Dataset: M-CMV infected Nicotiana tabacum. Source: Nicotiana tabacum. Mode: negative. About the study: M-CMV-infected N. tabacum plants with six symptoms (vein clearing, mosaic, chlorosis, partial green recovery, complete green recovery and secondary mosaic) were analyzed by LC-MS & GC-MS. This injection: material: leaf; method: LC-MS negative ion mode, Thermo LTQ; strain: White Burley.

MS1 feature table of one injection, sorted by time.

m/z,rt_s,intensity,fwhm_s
696.7,332,2.3e3,5
251.2,332,1.9e3,9
421.6,332,1.8e3,3
952.7,332,1.8e3,4
487.4,332,1.7e3,5
740.8,332,1.5e3,7
319.5,332,1.5e3,3
334.5,332,4.8e3,21
751.6,332,4.6e3,15
418.5,332,3.7e3,3
419.6,332,3.5e3,11
625.2,332,3.2e3,6
695.7,332,3.1e3,6
641.5,332,2.8e3,9
770.8,332,2.8e3,2
973.7,332,2.4e3,7
385.6,332,2.3e3,4
85.0,332,2.3e3,4
424.6,332,2.0e3,6
943.5,332,1.8e3,5
553.5,332,1.7e3,4
497.5,332,1.6e3,6
767.6,332,1.4e3,2
567.6,332,1.3e3,5
407.7,333,4.8e3,7
460.7,333,4.6e3,8
659.0,333,4.6e3,8
505.6,333,3.8e3,9
606.8,333,3.1e3,2
477.6,333,2.9e3,4
910.3,333,2.6e3,3
310.6,333,2.6e3,3
148.2,333,2.4e3,7
335.5,333,2.4e3,6
259.4,333,2.3e3,4
94.1,333,2.3e3,9
435.5,333,2.2e3,2
324.4,333,1.9e3,3
427.5,333,1.9e3,8
688.8,333,1.8e3,5
